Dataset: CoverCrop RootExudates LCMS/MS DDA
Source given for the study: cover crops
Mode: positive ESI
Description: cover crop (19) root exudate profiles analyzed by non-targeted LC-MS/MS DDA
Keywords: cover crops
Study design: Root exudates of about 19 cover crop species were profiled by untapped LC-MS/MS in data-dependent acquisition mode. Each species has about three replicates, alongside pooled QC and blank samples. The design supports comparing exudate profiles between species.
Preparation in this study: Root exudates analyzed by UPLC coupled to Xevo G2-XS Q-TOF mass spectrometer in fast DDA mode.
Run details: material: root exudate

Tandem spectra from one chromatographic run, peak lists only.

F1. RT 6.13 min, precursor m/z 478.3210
> 25 %: 114.093,155.145,160.081,196.172,210.146,210.156,217.120,227.176,228.159,276.727,309.260,323.180,325.116,341.255,379.300,381.793,419.229,439.368

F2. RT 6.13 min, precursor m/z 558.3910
> 25 %: 99.048,114.092,117.053,128.077,210.149,228.161,228.194,268.217,326.275,369.044,391.163,391.193,409.365,418.361,510.732,515.073,553.990,558.386

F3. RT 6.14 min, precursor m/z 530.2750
> 25 %: 114.088,136.067,160.072,208.078,224.171,226.176,256.204,266.205,306.171,318.754,351.146,372.124,442.224,451.163,459.295,466.153,466.305,491.151

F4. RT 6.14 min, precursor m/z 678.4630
> 25 %: 436.338,549.408,606.445,612.937,669.472,669.969,670.455,670.492
≤ 25 %: 114.091,227.180,341.249,464.820,549.907,556.387,557.907,614.467,635.326,656.528

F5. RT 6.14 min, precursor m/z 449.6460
> 25 %: 100.113,114.092,116.104,199.059,210.157,212.177,213.200,227.174,305.133,326.283,333.279,338.032,341.268,415.224,432.102,432.272,432.288,433.241

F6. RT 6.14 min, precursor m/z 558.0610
> 25 %: 99.047,114.088,160.082,161.083,165.097,228.158,333.263,347.209,381.314,389.937,423.995,424.348,451.435,459.357,501.877,522.416,527.093,527.290

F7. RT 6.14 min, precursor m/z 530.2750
> 25 %: 114.093,126.137,148.080,160.076,165.060,189.086,191.055,228.159,268.215,330.667,358.092,362.227,396.213,444.223,456.219,471.201,483.016,521.382

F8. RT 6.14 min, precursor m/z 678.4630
> 25 %: 521.361,549.398,549.893,549.926,596.979,605.939,606.430,606.460,606.953,612.933,639.351,669.481,669.969,669.994,670.483
≤ 25 %: 160.073,492.873,556.396

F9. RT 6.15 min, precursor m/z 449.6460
> 25 %: 99.049,114.094,160.081,196.178,210.151,213.196,223.157,227.167,228.157,253.086,258.138,315.116,326.287,376.232,391.217,432.251,432.347,435.341

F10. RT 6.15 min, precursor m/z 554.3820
> 25 %: 114.094,162.124,228.160,255.086,266.207,268.221,273.132,301.248,324.759,341.254,381.312,389.810,397.318,414.351,425.326,435.351,448.339,554.374

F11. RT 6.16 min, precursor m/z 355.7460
> 25 %: 114.090,114.096,196.172
≤ 25 %: 115.097,116.109,121.107,132.082,138.137,147.120,156.147,197.177,213.208,237.187,239.063,250.063,265.227,266.210,315.128

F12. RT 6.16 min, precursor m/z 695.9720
> 25 %: 162.104,248.130,270.102,340.218,381.283,419.131,507.207,557.286,564.303,570.344,586.264,600.763,643.312,664.943,674.822,687.460,687.495,691.138

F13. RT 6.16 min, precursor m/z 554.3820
> 25 %: 95.089,114.093,196.169,206.181,228.161,266.210,268.219,284.225,291.078,301.252,331.748,337.176,339.275,397.305,537.276,545.894
≤ 25 %: 390.317,513.202

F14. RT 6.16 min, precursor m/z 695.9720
> 25 %: 135.084,160.075,196.181,261.092,286.119,423.211,473.182,519.467,567.425,674.501,674.527,675.734,678.389,678.501,678.521,682.433,686.953,688.006

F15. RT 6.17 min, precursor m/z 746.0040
> 25 %: 746.011
≤ 25 %: 167.082,172.154,262.149,373.198,390.150,422.203,537.800,541.373,611.939,617.320,629.260,669.329,702.154,709.502,713.445,717.396,728.182

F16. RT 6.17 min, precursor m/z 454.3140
> 25 %: 114.094,248.224,268.212
≤ 25 %: 115.096,180.153,196.169,209.156,210.148,229.147,242.159,266.216,268.713,335.124,342.169,343.313,435.328,436.302,438.091

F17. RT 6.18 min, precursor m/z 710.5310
> 25 %: 228.159,283.235,335.143,397.309,445.223,448.372,480.366,493.271,510.374,525.885,580.426,676.981,692.347,692.538,693.519,694.521,702.875,703.038

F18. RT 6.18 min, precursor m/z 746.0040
> 25 %: 746.010
≤ 25 %: 133.091,145.054,161.079,352.236,372.174,416.135,424.017,447.189,452.255,477.300,505.850,603.810,627.879,641.949,711.018,716.354,739.068

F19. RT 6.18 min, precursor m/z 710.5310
> 25 %: 710.539
≤ 25 %: 296.235,397.306,397.327,457.202,518.403,535.096,608.986,609.231,639.978,645.825,650.940,651.961,655.288,671.144,692.365,693.558,700.969

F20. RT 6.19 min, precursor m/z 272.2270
> 25 %: 100.113,142.161
≤ 25 %: 91.058,100.106,100.121,124.126,142.074,143.085,143.164,145.043,147.133,180.090,187.123,196.135,243.091,256.114,258.084,272.229

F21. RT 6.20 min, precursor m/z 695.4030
> 25 %: 678.294,686.997,695.412
≤ 25 %: 114.093,139.119,228.172,271.174,284.237,301.858,332.102,426.190,533.192,535.265,591.372,677.141,678.411,687.534,688.001

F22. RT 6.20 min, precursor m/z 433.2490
> 25 %: 100.116,105.080,114.096,227.162,233.154,258.122,275.186,289.179,301.182,303.156,313.116,313.160,315.179,362.191,373.142,392.225,393.193,415.207

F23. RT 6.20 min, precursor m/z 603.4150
> 25 %: 86.096,89.058,151.111,161.079,298.142,318.221,354.260,393.126,438.275,448.123,507.149,516.172,530.304,539.910,544.872,550.222,560.226,586.923

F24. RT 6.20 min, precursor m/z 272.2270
> 25 %: 100.113,142.156,142.162
≤ 25 %: 58.070,120.089,124.118,147.122,155.047,160.101,171.122,172.085,190.136,199.109,211.147,230.086,254.104,258.211,272.225

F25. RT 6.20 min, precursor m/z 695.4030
> 25 %: 105.075,160.075,188.020,331.114,338.152,386.160,389.799,455.202,456.237,503.356,516.102,524.985,545.762,579.210,596.675,623.943,630.242,687.003

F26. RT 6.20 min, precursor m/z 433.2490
> 25 %: 120.074,127.076,145.105,149.025,152.117,220.115,228.179,267.080,313.257,314.125,352.145,373.146,374.153,382.251,394.101,398.271,401.142,416.206

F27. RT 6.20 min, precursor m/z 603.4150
> 25 %: 95.087,126.101,135.125,146.060,297.142,335.759,381.116,392.296,404.996,431.116,431.820,441.332,466.665,491.103,525.344,538.233,555.396,558.234

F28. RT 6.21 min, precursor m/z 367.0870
> 25 %: 113.063,130.066,250.182,285.164,349.201
≤ 25 %: 113.057,114.097,125.092,168.089,169.043,186.127,232.174,251.184,255.193,267.153,279.130,293.175,321.216

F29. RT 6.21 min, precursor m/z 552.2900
> 25 %: 121.104,183.165,209.171,262.170,287.240,326.281,335.207,349.136,379.222,381.155,431.262,436.324,471.019,491.422,494.053,499.399,499.725,534.162

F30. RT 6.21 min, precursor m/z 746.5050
> 25 %: 746.514
≤ 25 %: 131.073,398.215,441.045,441.709,492.773,506.754,549.495,571.694,581.944,599.210,642.309,677.432,700.565,724.505,729.410
